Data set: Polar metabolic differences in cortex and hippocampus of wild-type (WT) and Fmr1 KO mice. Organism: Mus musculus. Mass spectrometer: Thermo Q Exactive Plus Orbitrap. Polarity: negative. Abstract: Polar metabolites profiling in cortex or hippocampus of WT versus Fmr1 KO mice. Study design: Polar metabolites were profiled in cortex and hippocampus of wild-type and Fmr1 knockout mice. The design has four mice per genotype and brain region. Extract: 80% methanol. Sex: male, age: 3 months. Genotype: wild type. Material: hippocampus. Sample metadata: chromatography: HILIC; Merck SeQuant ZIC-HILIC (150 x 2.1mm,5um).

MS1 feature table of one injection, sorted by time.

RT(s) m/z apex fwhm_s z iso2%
175 78.707 5.5e4 7 - -
175 621.796 4.4e4 13 2 -
175 277.060 3.7e4 22 - -
175 100.945 3.3e4 7 - -
176 136.996 3.6e4 87 - -
176 132.048 3.6e4 22 - -
176 615.290 4.0e4 18 - -
178 614.537 2.7e5 13 1 -
178 101.059 1.8e5 46 - -
178 615.039 9.9e4 13 - -
178 182.988 5.2e4 132 - -
178 164.115 5.2e4 179 - -
178 133.086 4.1e4 24 - -
178 614.286 2.2e5 11 2 -
179 819.385 7.6e4 14 3 -
179 142.050 3.1e4 7 - -
179 621.545 4.4e4 15 2 -
181 621.294 3.8e4 20 - -
181 479.302 3.7e4 20 - -
182 190.054 2.9e5 54 - -
182 91.029 2.8e5 7 - -
182 241.083 1.6e5 22 - -
182 119.060 6.7e4 6 - -
182 198.954 4.8e4 71 - -
185 129.091 2.4e5 6 - -
185 133.991 1.0e5 19 - -
188 218.049 1.0e5 35 - -
189 91.029 2.7e5 17 - -
189 117.054 2.1e5 33 - -
189 151.050 6.5e4 35 - -
189 158.046 5.0e4 23 - -
189 611.042 4.9e4 15 2 -
189 110.043 3.3e4 20 - -
189 248.080 3.1e4 21 - -
189 77.968 3.1e4 106 - -
191 611.293 4.9e4 4 - -
191 603.531 4.8e4 4 - -
191 186.113 4.6e4 87 - -
191 203.049 3.2e4 30 - -
191 188.939 3.1e4 13 - -
192 194.905 6.2e4 124 - -
192 96.968 3.4e4 42 - -
193 176.038 2.3e5 42 - -
195 129.091 2.4e5 10 - -
195 604.787 5.6e4 16 - -
195 182.012 4.1e4 27 - -
195 107.037 3.9e4 13 - -
195 723.356 3.5e4 9 - -
195 135.030 3.1e4 13 - -
196 604.536 1.1e5 16 - -
196 805.716 9.6e4 19 - -
196 99.007 7.0e4 51 - -
196 177.041 3.6e4 43 - -
198 129.055 1.0e5 139 - -
198 806.051 6.6e4 19 - -
198 204.981 4.3e4 12 - -
198 220.146 4.1e4 39 1 -
201 188.001 7.1e4 14 - -
201 113.034 6.3e4 32 - -
201 162.077 3.6e4 22 - -
201 204.088 3.2e4 17 - -
202 129.091 2.4e5 12 - -
202 164.071 3.2e4 62 - -
204 173.117 3.1e4 45 - -
205 210.007 1.4e5 30 - -
205 100.039 3.9e4 65 - -
205 258.921 3.5e4 49 - -
208 115.075 2.9e5 35 - -
208 91.029 2.3e5 6 - -
208 89.013 4.5e4 19 - -
208 124.990 3.8e4 20 - -
208 142.040 3.7e4 12 - -
209 111.019 2.9e5 12 - -
209 101.944 6.8e4 33 - -
209 167.057 6.5e4 212 - -
212 78.958 3.2e4 13 - -
214 717.693 8.2e4 62 - -
214 224.094 3.6e4 6 - -
214 252.100 3.5e4 6 - -
215 148.051 3.4e5 6 - -
215 130.040 3.2e5 6 - -
215 157.051 3.2e5 6 - -
215 171.067 3.1e5 6 - -
215 105.045 3.0e5 6 - -
215 92.024 2.9e5 6 - -
215 134.035 2.9e5 6 - -
215 133.051 2.8e5 6 - -
215 136.050 2.8e5 6 - -
215 118.040 2.8e5 6 - -
215 90.008 2.8e5 199 - -
215 159.067 2.6e5 6 - -
215 186.078 2.5e5 6 - -
215 163.061 2.5e5 6 - -
215 82.040 2.3e5 6 - -
215 107.043 2.3e5 6 - -
215 150.066 2.1e5 6 - -
215 123.055 2.0e5 55 - -
215 122.035 1.8e5 6 - -
215 175.062 1.8e5 6 - -
215 189.077 1.7e5 6 - -
215 162.066 1.7e5 6 - -
215 144.056 1.6e5 6 - -
215 146.071 1.5e5 6 - -
215 172.062 1.4e5 6 - -
215 198.078 1.4e5 10 - -
215 110.035 1.4e5 6 - -
215 173.046 1.4e5 6 - -
215 177.077 1.4e5 6 - -
215 81.044 1.4e5 72 - -
215 213.089 1.2e5 6 - -
215 160.051 1.2e5 6 - -
215 137.034 1.2e5 43 - -
215 108.019 1.2e5 9 - -
215 187.062 1.1e5 6 - -
215 202.073 1.1e5 6 - -
215 96.055 1.1e5 6 - -
215 183.067 1.0e5 6 - -
215 95.024 1.0e5 6 - -
215 146.035 1.0e5 6 - -
215 210.078 9.9e4 6 - -
215 138.066 9.8e4 6 - -
215 108.055 9.6e4 6 - -
215 190.073 9.6e4 6 - -
215 116.024 9.5e4 6 - -
215 225.089 9.3e4 4 1 -
215 135.066 9.2e4 6 - -
215 167.978 9.2e4 19 - -
215 216.089 9.1e4 6 - -
215 161.082 9.1e4 6 - -
215 134.071 9.0e4 6 - -
215 119.024 8.9e4 6 - -
215 200.093 8.8e4 6 - -
215 133.040 8.7e4 7 - -
215 119.060 8.6e4 4 - -
215 201.077 8.4e4 6 - -
215 161.046 8.2e4 6 - -
215 135.055 7.8e4 6 - -
215 212.094 7.6e4 6 - -
215 162.077 7.5e4 4 - -
215 164.082 7.2e4 7 - -
215 99.019 7.0e4 9 - -
215 86.023 6.9e4 10 - -
215 203.093 6.8e4 6 - -
215 228.089 6.8e4 4 - -
215 164.046 6.6e4 6 - -
215 174.077 6.6e4 7 - -
215 200.057 6.4e4 4 - -
215 239.105 6.2e4 4 - -
215 156.056 6.2e4 12 - -
215 111.055 6.0e4 9 - -
215 150.030 6.0e4 6 - -
215 184.062 6.0e4 10 - -
215 237.089 5.9e4 4 - -
215 152.045 5.8e4 6 - -
215 232.119 5.5e4 54 - -
215 165.077 5.4e4 7 - -
215 174.066 5.3e4 6 - -
215 97.039 5.3e4 4 - -
215 160.062 5.2e4 4 - -
215 191.093 5.1e4 4 - -
215 191.057 5.0e4 4 - -
215 123.019 5.0e4 10 - -
215 204.088 5.0e4 4 - -
215 120.019 5.0e4 6 - -
215 158.071 4.9e4 12 - -
215 153.991 4.8e4 137 - -
215 142.040 4.8e4 4 - -
215 127.050 4.8e4 7 - -
215 243.100 4.7e4 4 - -
215 158.035 4.5e4 7 - -
215 227.104 4.5e4 5 - -
215 138.030 4.5e4 6 - -
215 110.023 4.3e4 33 - -
215 94.028 4.2e4 107 - -
215 230.104 4.1e4 6 - -
215 251.104 4.0e4 7 - -
215 117.045 3.8e4 4 - -
215 223.073 3.8e4 4 - -
215 93.044 3.6e4 20 - -
215 232.084 3.6e4 3 - -
215 205.072 3.5e4 6 - -
215 242.104 3.3e4 9 - -
215 226.073 3.3e4 4 - -
217 143.107 3.3e5 38 - -
217 129.091 2.6e5 53 - -
217 87.044 1.9e5 36 - -
218 213.011 5.5e4 30 - -
218 615.039 5.0e4 16 - -
220 263.044 4.2e4 18 - -
221 180.033 4.0e4 17 - -
222 710.022 3.2e4 14 - -
224 135.049 3.0e5 7 - -
224 255.089 4.3e4 29 - -
225 227.067 1.2e5 21 1 -
227 142.040 3.4e4 6 - -
227 292.131 3.2e4 35 - -
228 91.029 2.7e5 22 - -
228 135.066 3.6e4 17 - -
228 166.065 3.5e4 42 - -
228 158.046 3.4e4 14 - -
228 146.054 3.3e4 13 - -
228 232.924 3.4e4 6 - -
230 143.107 3.1e5 13 - -
230 135.986 6.6e4 19 - -
230 177.022 5.8e4 29 - -
230 133.059 4.4e4 12 - -
230 196.062 3.6e4 14 - -
230 169.051 3.1e4 12 - -
231 116.927 7.9e4 188 - -
231 134.994 7.0e4 14 - -
233 80.964 2.3e5 25 - -
233 134.041 8.4e4 12 - -
233 928.470 3.9e4 14 - -
233 120.019 3.8e4 16 - -
233 135.030 3.8e4 10 - -
233 162.078 3.6e4 13 - -
233 139.050 3.4e4 36 - -
234 121.028 2.6e5 7 - -
234 191.082 2.5e5 33 1 -
234 255.228 5.1e4 6 - -
235 101.944 5.1e4 4 - -
235 102.000 4.9e4 7 - -
235 718.697 3.2e4 9 - -
238 199.133 3.3e4 22 - -
240 134.041 9.1e4 6 - -
240 101.944 5.3e4 10 - -
241 134.051 1.4e5 17 - -
241 187.108 8.3e4 46 - -
241 204.066 6.6e4 20 - -
241 134.030 3.3e4 9 - -
241 90.026 3.3e4 19 - -
243 448.041 1.5e5 32 - -
243 212.002 1.5e5 16 - -
243 447.044 3.9e4 32 - -
243 134.061 3.7e4 10 - -
243 135.944 3.5e4 20 - -
244 155.070 8.4e4 14 - -
244 329.085 6.7e4 32 - -
244 637.160 6.6e4 23 - -
244 156.028 5.0e4 32 - -
244 196.062 4.8e4 6 - -
244 215.103 4.6e4 26 - -
244 203.093 4.3e4 24 - -
244 228.089 4.3e4 9 - -
244 166.061 4.3e4 22 - -
244 199.061 4.2e4 14 - -
244 625.039 3.8e4 4 - -
244 255.100 3.6e4 6 - -
244 134.056 3.3e4 20 - -
244 304.097 3.3e4 58 - -
244 304.045 6.4e4 33 1 -
246 302.066 2.1e5 29 - -
246 82.028 1.8e5 26 - -
246 114.055 1.1e5 50 - -
246 555.169 1.1e5 24 1 -
246 116.024 6.3e4 7 - -
246 156.056 4.8e4 9 - -
246 123.019 4.5e4 19 - -
246 191.093 4.3e4 10 - -
246 133.995 4.3e4 7 - -
246 169.051 3.6e4 9 - -
246 174.078 3.6e4 9 - -
246 146.054 3.4e4 6 - -
246 578.266 3.4e4 30 - -
246 152.045 3.3e4 10 - -
246 199.073 3.3e4 9 - -
246 178.061 3.2e4 6 - -
246 204.088 3.2e4 12 - -
247 192.033 2.7e5 32 - -
247 252.088 8.1e4 27 - -
247 577.151 3.6e4 27 - -
247 366.015 3.1e4 23 - -
248 312.095 6.5e4 25 - -
248 267.093 4.7e4 21 - -
248 102.000 4.5e4 10 - -
248 136.990 4.5e4 19 - -
248 526.018 3.3e4 35 - -
248 122.032 3.3e4 10 - -
250 139.006 4.9e4 46 - -
250 504.222 3.3e4 32 - -
250 614.286 8.7e4 16 2 -
250 487.198 5.5e4 20 - -
251 134.041 1.4e5 7 - -
251 115.039 7.3e4 89 - -
251 328.064 7.3e4 39 1 -
251 222.077 6.6e4 30 - -
251 304.063 6.0e4 29 - -
251 723.022 5.9e4 7 - -
251 477.177 5.8e4 30 - -
251 592.282 3.8e4 27 - -
251 449.042 3.6e4 27 - -
251 919.990 3.4e4 7 - -
253 134.051 1.4e5 17 - -
253 614.537 8.7e4 18 - -
253 188.092 7.9e4 49 - -
253 212.094 6.6e4 14 - -
253 174.078 5.4e4 13 - -
253 158.046 5.4e4 19 - -
253 89.013 5.0e4 9 - -
253 135.066 4.8e4 9 - -
253 204.088 4.7e4 7 - -
253 239.105 4.2e4 5 - -
253 164.082 4.0e4 12 - -
253 158.071 4.0e4 14 - -
253 230.104 3.4e4 10 - -
253 229.084 3.4e4 9 - -
253 215.093 3.1e4 9 - -
253 252.100 3.1e4 9 - -
253 603.531 3.2e4 10 - -
254 170.996 2.0e5 159 - -
254 805.382 1.2e5 10 3 -
254 134.041 1.1e5 13 - -
254 611.042 1.1e5 4 - -
254 222.096 5.4e4 24 - -
254 610.792 5.3e4 7 2 -
254 133.996 3.9e4 10 - -
254 728.153 3.4e4 7 - -
254 819.384 3.3e4 9 - -
256 91.029 2.4e5 9 - -
256 309.113 1.9e5 44 - -
256 221.104 1.1e5 23 - -
256 258.146 5.5e4 28 - -
256 325.108 4.2e4 32 - -
256 707.677 3.9e4 6 - -
256 101.944 3.8e4 13 - -
256 603.280 3.3e4 8 - -
256 200.173 3.1e4 49 - -
256 292.086 3.4e4 33 - -
257 120.055 2.7e5 26 - -
257 88.039 2.7e5 33 - -
257 105.045 2.1e5 26 - -
257 493.186 8.7e4 23 - -
257 110.035 8.1e4 13 - -
257 216.088 8.0e4 13 - -
257 210.078 7.3e4 10 - -
257 146.035 7.2e4 13 - -
257 202.073 7.2e4 14 - -
257 119.060 6.8e4 13 - -
257 200.093 6.2e4 13 - -
257 184.062 6.0e4 19 - -
257 156.056 5.8e4 13 - -
257 161.082 5.6e4 13 - -
257 214.073 5.6e4 17 - -
257 196.062 5.4e4 12 - -
257 134.071 4.9e4 13 - -
257 96.008 4.4e4 62 - -
257 162.078 4.0e4 13 - -
257 152.045 3.8e4 12 - -
257 111.055 3.7e4 13 - -
257 164.046 3.7e4 13 - -
257 200.002 3.6e4 17 - -
257 199.073 3.6e4 6 - -
257 120.019 3.6e4 7 - -
257 150.030 3.3e4 12 - -
257 146.054 3.2e4 6 - -
257 218.113 3.2e4 12 - -
257 191.093 3.2e4 7 - -
257 94.028 3.1e4 27 - -
257 200.057 3.1e4 7 - -
258 87.007 3.1e5 13 - -
258 121.028 2.6e5 36 - -
258 103.039 1.8e5 27 - -
258 485.200 1.3e5 22 - -
258 238.108 5.9e4 133 - -
258 344.146 3.6e4 55 - -
258 186.114 3.6e4 17 - -
258 549.647 3.4e4 7 - -
258 102.000 3.4e4 7 - -
260 217.119 1.8e5 32 - -
260 134.052 8.3e4 12 - -
260 717.693 5.0e4 16 - -
260 237.055 4.9e4 23 - -
260 218.113 3.7e4 6 - -
260 549.848 3.3e4 7 - -
261 189.033 8.5e4 22 - -
261 155.045 3.7e4 33 - -
261 243.099 3.5e4 4 - -
263 129.018 1.3e5 43 - -
263 223.075 4.5e4 15 - -
264 322.077 1.6e5 33 1 -
264 400.054 7.5e4 20 - -
264 321.081 4.4e4 35 - -
266 445.200 4.0e4 25 1 -
266 135.030 3.5e4 12 - -
267 240.085 1.0e5 23 - -
267 220.107 7.0e4 26 - -
267 218.092 4.9e4 40 - -
267 198.954 4.0e4 33 - -
267 102.000 3.8e4 12 - -
267 438.218 3.5e4 26 - -
267 707.677 3.1e4 12 - -
269 188.939 3.3e4 19 - -
269 84.008 3.1e4 35 - -
270 112.050 2.7e5 16 - -
270 437.214 1.5e5 26 - -
270 146.081 1.2e5 43 - -
270 137.060 3.7e4 61 - -
270 204.913 3.3e4 20 - -
271 129.091 2.4e5 12 - -
271 186.114 3.6e4 7 - -
